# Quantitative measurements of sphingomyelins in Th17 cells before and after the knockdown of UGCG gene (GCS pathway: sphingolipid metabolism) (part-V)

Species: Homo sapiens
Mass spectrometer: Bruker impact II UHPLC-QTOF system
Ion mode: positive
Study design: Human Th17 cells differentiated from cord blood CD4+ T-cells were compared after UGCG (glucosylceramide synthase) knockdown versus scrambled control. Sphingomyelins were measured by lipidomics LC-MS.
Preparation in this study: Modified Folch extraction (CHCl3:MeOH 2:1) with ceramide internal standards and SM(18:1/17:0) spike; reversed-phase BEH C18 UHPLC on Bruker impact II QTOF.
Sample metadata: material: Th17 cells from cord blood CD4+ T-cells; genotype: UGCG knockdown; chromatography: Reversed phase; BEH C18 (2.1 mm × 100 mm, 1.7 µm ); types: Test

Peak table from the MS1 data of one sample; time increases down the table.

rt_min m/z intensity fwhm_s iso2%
5.94 882.509 8.1e2 4 -
5.94 657.566 7.7e2 3 -
5.94 848.504 3.6e3 4 -
5.94 885.540 3.2e3 9 -
5.94 549.484 3.0e3 9 -
5.94 760.483 2.1e3 8 -
5.94 734.469 2.0e3 6 -
5.94 633.481 1.8e3 5 -
5.94 778.440 1.8e3 8 44
5.94 621.531 1.8e3 4 -
5.94 752.423 1.8e3 4 -
5.94 686.469 1.7e3 4 -
5.94 659.497 1.7e3 9 45
5.94 655.500 1.1e3 11 -
5.94 875.505 1.0e3 4 -
5.94 430.178 9.2e2 10 -
5.94 754.422 9.0e2 4 -
5.94 914.486 8.8e2 8 -
5.94 709.492 8.1e2 3 -
5.94 669.811 7.8e2 7 -
5.95 551.499 5.8e3 4 -
5.95 859.525 5.4e3 6 -
5.95 832.576 3.9e3 6 -
5.95 849.552 2.8e3 3 -
5.95 580.410 2.1e3 5 -
5.95 492.437 2.0e3 4 -
5.95 728.458 1.7e3 4 -
5.95 804.526 1.6e3 4 -
5.95 564.436 1.6e3 5 -
5.95 850.543 1.4e3 12 -
5.95 661.523 1.3e3 5 -
5.95 371.237 9.9e2 16 -
5.95 565.350 8.8e2 19 -
5.95 774.405 8.7e2 4 -
5.95 387.212 8.5e2 8 -
5.96 513.367 4.0e3 4 -
5.96 872.516 2.1e3 5 -
5.96 942.534 1.8e3 10 -
5.96 958.498 1.6e3 13 -
5.96 881.502 1.4e3 8 -
5.96 231.889 1.1e3 22 -
5.96 790.380 1.0e3 5 -
5.96 492.399 1.0e3 13 -
5.96 475.412 9.9e2 3 -
5.96 371.098 9.7e2 13 -
5.96 800.422 9.7e2 7 -
5.96 861.462 8.4e2 14 -
5.97 736.578 2.0e3 2 -
5.97 907.520 1.0e3 5 -
5.97 368.422 1.0e3 25 -
5.97 565.355 7.7e2 4 -
5.97 670.146 7.6e2 7 -
5.97 715.526 7.5e2 7 -
5.97 445.117 7.4e2 14 -
5.98 998.279 3.4e3 4 84
5.98 796.580 1.5e3 8 -
5.98 520.505 1.4e3 4 -
5.98 291.017 1.1e3 26 -
5.98 538.516 9.8e2 4 -
5.98 786.523 9.4e2 7 -
5.98 593.438 8.5e2 6 -
5.98 558.481 8.0e2 4 -
5.98 242.923 7.4e2 3 -
5.99 431.238 8.4e2 11 -
6.00 508.373 1.5e3 13 -
6.00 816.396 1.4e3 8 -
6.00 655.470 1.1e3 7 -
6.00 569.496 9.7e2 18 -
6.00 371.257 7.7e2 11 -
6.00 764.516 4.8e3 9 -
6.00 657.401 2.1e3 6 61
6.00 554.453 1.2e3 6 -
6.00 804.456 1.1e3 9 -
6.00 294.936 9.6e2 17 -
6.00 623.443 9.1e2 9 -
6.00 275.255 7.6e2 6 -
6.01 834.215 2.7e3 6 -
6.01 398.432 1.4e3 9 -
6.01 864.633 1.0e3 4 -
6.01 640.462 9.0e2 8 -
6.01 565.350 8.8e2 19 -
6.01 306.035 8.8e2 20 -
6.01 319.282 8.7e2 19 -
6.01 826.437 8.0e2 4 -
6.02 834.596 4.5e3 4 -
6.02 698.507 2.9e3 7 -
6.02 835.216 2.3e3 6 40
6.02 842.411 1.2e3 8 63
6.02 616.458 9.3e2 14 -
6.02 818.394 8.5e2 6 -
6.02 856.520 8.0e2 4 -
6.02 520.329 7.4e2 10 -
6.03 594.240 1.9e3 4 -
6.03 728.496 1.7e3 4 -
6.03 595.241 1.3e3 4 -
6.03 244.876 1.1e3 10 -
6.03 817.189 1.1e3 4 -
6.03 818.189 1.0e3 4 -
6.03 816.581 1.0e3 6 -
6.03 569.363 9.3e2 12 -
6.03 595.411 7.9e2 9 -
6.04 806.547 2.9e3 3 -
6.04 790.567 2.4e3 5 -
6.04 496.228 1.2e3 13 -
6.04 712.520 1.0e3 3 -
6.04 384.103 1.0e3 15 -
6.04 391.335 8.5e2 11 -
6.04 834.502 8.1e2 5 -
6.04 787.487 7.9e2 3 -
6.04 553.387 7.4e2 8 -
6.05 784.520 4.5e3 5 -
6.05 830.507 1.7e3 5 85
6.05 563.462 1.5e3 4 -
6.05 863.548 1.1e3 7 -
6.05 229.891 1.0e3 22 -
6.05 745.494 9.3e2 4 -
6.05 428.237 9.0e2 10 -
6.05 263.098 8.6e2 12 -
6.05 495.232 8.3e2 9 -
6.05 339.285 7.6e2 7 -
6.05 513.415 7.4e2 9 -
6.05 772.518 4.9e3 6 16
6.05 713.524 3.2e3 13 -
6.05 776.556 2.6e3 7 24
6.05 850.416 2.1e3 4 70
6.05 808.487 1.6e3 5 81
6.05 788.492 1.1e3 7 -
6.05 368.217 9.7e2 14 -
6.05 601.421 9.3e2 5 -
6.05 878.504 9.2e2 5 -
6.05 858.593 9.0e2 5 -
6.05 532.381 8.6e2 19 -
6.05 457.268 8.2e2 10 -
6.05 640.793 7.7e2 5 -
6.05 242.879 7.6e2 10 -
6.05 333.297 7.5e2 10 -
6.05 894.477 7.5e2 2 -
6.05 565.385 7.5e2 11 -
6.05 363.074 7.4e2 8 -
6.06 758.506 4.7e3 4 34
6.06 410.194 4.1e3 13 -
6.06 523.351 2.6e3 5 -
6.06 874.382 1.6e3 4 -
6.06 835.497 1.3e3 5 -
6.06 876.380 1.3e3 5 -
6.06 353.297 1.3e3 5 -
6.06 834.440 1.1e3 4 -
6.06 811.536 1.1e3 6 -
6.06 317.302 8.7e2 8 -
6.07 767.509 3.8e3 4 -
6.07 769.503 2.2e3 5 -
6.07 307.031 2.1e3 13 -
6.07 810.546 1.7e3 6 -
6.07 387.231 1.4e3 12 -
6.07 794.500 1.3e3 5 -
6.07 812.458 1.3e3 5 -
6.07 833.579 1.2e3 4 -
6.07 590.531 1.0e3 4 -
6.07 787.526 9.7e2 12 -
6.07 346.152 9.6e2 23 -
6.07 879.515 9.2e2 4 -
6.07 394.349 8.9e2 22 -
6.07 836.441 8.8e2 3 -
6.08 824.400 5.8e3 4 60
6.08 762.479 2.2e3 4 -
6.08 784.463 1.1e3 4 -
6.08 308.050 1.0e3 20 -
6.08 874.563 9.5e2 3 -
6.08 929.661 9.3e2 5 -
6.08 814.458 8.1e2 4 -
6.08 688.517 7.7e2 12 -
6.09 786.443 3.3e3 4 59
6.09 848.366 3.2e3 4 89
6.09 808.427 2.7e3 4 49
6.09 911.556 2.2e3 5 -
6.09 791.535 1.7e3 4 -
6.09 473.396 1.6e3 4 -
6.09 583.505 1.4e3 4 -
6.09 771.559 1.3e3 11 -
6.09 411.197 1.2e3 12 -
6.09 868.426 1.2e3 4 73
6.09 837.491 9.2e2 4 -
6.09 412.263 9.1e2 12 -
6.09 830.469 9.0e2 3 -
6.09 484.277 7.8e2 3 -
6.09 485.298 7.4e2 11 -
6.09 681.467 7.4e2 4 -
6.10 705.360 4.2e3 4 71
6.10 754.476 3.3e3 3 59
6.10 490.422 2.5e3 4 -
6.10 798.596 2.0e3 10 -
6.10 783.492 2.0e3 3 -
6.10 602.413 1.5e3 4 -
6.10 774.249 1.4e3 3 56
6.10 889.573 1.4e3 4 -
6.10 795.505 1.4e3 6 -
6.10 511.352 1.3e3 3 -
6.10 908.150 1.2e3 7 -
6.10 806.507 1.2e3 5 -
6.10 237.909 9.6e2 20 -
6.10 824.461 9.2e2 3 -
6.10 585.426 9.2e2 2 -
6.10 703.505 9.1e2 14 -
6.10 547.469 9.1e2 3 -
6.10 798.502 9.0e2 2 -
6.10 728.516 7.7e2 3 -
6.11 594.423 2.0e3 4 -
6.11 847.496 1.9e3 4 -
6.11 850.508 1.4e3 4 -
6.11 876.534 1.4e3 7 -
6.11 866.482 1.3e3 3 -
6.11 891.515 1.2e3 3 -
6.11 733.505 1.1e3 11 -
6.11 578.450 1.1e3 5 -
6.11 291.054 9.2e2 19 -
6.11 838.441 8.7e2 3 -
6.11 930.162 8.4e2 7 -
6.11 685.513 7.7e2 3 -
6.11 863.470 7.5e2 4 -
6.11 864.461 7.5e2 3 -
6.11 875.542 2.3e3 4 -
6.11 551.403 2.2e3 7 -
6.11 849.492 1.4e3 2 -
6.11 773.493 8.4e2 3 -
6.12 861.664 1.5e3 5 -
6.12 908.651 8.4e2 9 -
6.13 807.556 3.4e3 6 -
6.13 838.522 1.0e3 4 -
6.13 794.412 9.3e2 4 -
6.13 535.429 9.3e2 8 -
6.13 850.474 8.6e2 5 -
6.13 807.426 8.2e2 3 -
6.14 814.532 2.1e3 4 -
6.14 825.268 2.1e3 5 -
6.14 821.440 1.9e3 5 57
6.14 1033.702 1.9e3 5 -
6.14 753.418 1.5e3 4 -
6.14 972.674 1.4e3 5 -
6.14 664.573 8.7e2 3 -
6.15 1347.865 5.4e3 4 42
6.15 725.372 5.0e3 5 52
6.15 785.425 4.5e3 5 -
6.15 1325.882 3.8e3 3 41
6.15 707.488 3.0e3 5 -
6.15 572.485 2.6e3 6 -
6.15 833.297 2.6e3 5 82
6.15 848.663 2.5e3 5 -
6.15 556.490 1.7e3 8 -
6.15 762.555 1.6e3 5 -
6.15 823.269 1.6e3 5 -
6.15 793.360 1.5e3 5 50
6.15 1387.802 1.5e3 3 81
6.15 734.524 1.3e3 4 -
6.15 495.438 1.3e3 4 -
6.15 907.649 1.3e3 9 -
6.15 596.520 1.2e3 4 -
6.15 735.525 1.0e3 5 -
6.15 530.474 1.0e3 3 -
6.15 664.279 1.0e3 3 -
6.15 749.539 9.1e2 6 -
6.15 726.460 9.1e2 3 -
6.15 963.581 8.8e2 3 -
6.16 792.600 3.8e3 5 -
6.16 694.492 3.3e3 5 -
6.16 764.531 2.9e3 4 -
6.16 834.217 2.1e3 6 -
6.16 778.549 2.1e3 4 -
6.16 793.409 1.9e3 6 -
6.16 702.583 1.8e3 4 -
6.16 885.634 1.2e3 10 -
6.16 849.470 1.0e3 3 -
6.16 862.627 1.0e3 12 -
6.16 904.725 8.9e2 5 -
6.16 284.292 8.6e2 25 -
6.16 810.697 7.6e2 3 -
6.16 730.533 3.7e3 5 -
6.16 718.472 1.4e3 6 -
6.16 795.409 1.2e3 5 -
6.16 827.267 1.0e3 5 -
6.16 628.495 9.5e2 19 -
6.16 591.531 9.3e2 4 -
6.16 837.215 8.9e2 3 -
6.16 1075.702 8.8e2 4 -
6.17 704.518 4.7e3 6 -
6.17 784.428 4.2e3 6 -
6.17 849.666 1.7e3 5 -
6.17 226.949 1.2e3 22 -
6.17 817.551 9.4e2 3 -
6.17 791.497 8.2e2 3 -
6.18 696.490 5.1e3 4 -
6.18 648.492 2.9e3 4 -
6.18 573.488 1.2e3 6 -
6.18 212.894 1.0e3 21 -
6.18 388.251 9.5e2 25 -
6.18 644.490 9.2e2 24 -
6.18 832.235 7.8e2 17 -
6.19 655.562 2.5e3 5 -
6.19 766.566 1.9e3 10 -
6.19 863.623 1.7e3 10 -
6.19 582.505 1.3e3 10 -
6.19 886.137 1.1e3 8 -
6.19 712.464 9.3e2 3 -
6.20 832.577 2.8e3 5 -
6.20 593.415 2.2e3 8 -
6.20 694.630 2.1e3 4 -
6.20 521.393 1.3e3 4 -
6.20 587.460 1.1e3 5 -
6.20 581.558 9.9e2 2 -
6.20 637.464 8.3e2 9 -
6.20 244.877 7.4e2 3 -
6.21 603.435 2.4e3 4 -
6.21 659.463 1.0e3 2 -
6.21 239.146 9.6e2 9 -
6.21 263.098 9.6e2 3 -
6.21 783.494 9.3e2 5 -
6.21 387.233 8.7e2 4 -
6.21 326.206 8.4e2 4 -
6.21 375.344 8.3e2 22 -
6.21 380.334 7.9e2 23 -
6.22 577.419 3.1e3 4 38
6.22 635.384 1.9e3 3 -
6.22 561.446 1.5e3 4 -
6.22 496.227 1.2e3 6 -
6.22 637.383 8.9e2 2 -
6.22 368.216 8.7e2 4 -
6.22 616.459 8.7e2 5 -
6.22 595.412 7.6e2 3 -
6.22 789.762 4.2e3 5 -
6.22 619.430 2.3e3 4 37
6.22 713.525 2.2e3 6 -
6.22 872.517 1.8e3 5 -
6.22 788.756 1.3e3 4 -
6.22 864.122 1.2e3 7 -
6.22 645.446 1.0e3 2 -
6.22 629.451 9.5e2 4 -
6.22 289.254 8.9e2 4 -
6.22 655.467 8.0e2 4 -
6.23 598.500 1.7e3 5 -
6.23 411.196 8.9e2 4 -
6.24 916.502 2.2e3 7 -
6.24 546.506 1.1e3 3 -
6.24 708.840 8.7e2 5 -
6.25 906.463 4.0e3 6 -
6.25 944.550 3.5e3 9 -
6.25 930.427 2.5e3 6 90
6.25 896.434 2.1e3 6 -
6.25 920.399 2.1e3 6 -
6.25 911.555 2.0e3 5 -
6.25 792.583 1.8e3 4 -
6.25 760.711 1.6e3 6 -
6.25 958.474 1.5e3 6 -
6.25 948.416 1.4e3 7 -
6.25 889.566 1.3e3 4 -
6.25 832.519 1.1e3 8 -
6.25 946.415 9.9e2 6 -
6.25 834.522 9.4e2 5 -
6.26 876.564 5.6e3 7 15
6.26 922.397 3.1e3 6 42
6.26 960.521 2.3e3 10 -
6.26 881.459 1.8e3 7 -
6.26 554.509 1.3e3 3 -
6.26 839.556 1.2e3 16 -
6.26 762.235 9.6e2 5 -
6.26 551.499 9.5e2 4 -
6.26 937.489 9.4e2 3 -
6.26 592.466 8.5e2 3 -
6.26 987.523 8.0e2 4 -
6.26 842.611 8.0e2 5 -
6.27 676.521 5.2e3 5 -
6.27 881.514 3.0e3 5 90
6.27 761.476 2.7e3 4 -
6.27 796.073 2.7e3 5 -
6.27 950.483 2.2e3 5 -
6.27 761.011 1.8e3 2 -
6.27 818.632 1.5e3 5 -
6.27 761.266 1.5e3 5 -
6.27 883.458 1.4e3 5 -
6.27 565.419 1.4e3 11 -
6.27 764.518 1.3e3 5 -
6.27 762.402 1.2e3 3 -
6.27 650.509 1.2e3 5 -
6.27 762.354 1.2e3 3 -
6.27 761.834 1.2e3 4 -
6.27 402.776 1.1e3 3 -
6.27 763.053 1.0e3 4 -
6.27 763.428 9.6e2 3 -
6.27 907.529 8.6e2 3 -
6.27 761.466 2.8e3 6 -
6.27 760.329 2.6e3 6 -
6.27 760.215 2.4e3 6 -
6.27 761.416 2.3e3 5 -
6.27 898.433 2.2e3 6 -
6.27 869.501 1.9e3 4 -
6.27 761.068 1.9e3 4 -
6.27 760.133 1.6e3 3 -
6.27 864.564 1.6e3 5 -
6.27 760.103 1.4e3 4 -
6.27 762.196 1.3e3 4 -
6.27 761.318 1.3e3 4 -
6.27 924.467 1.2e3 4 -
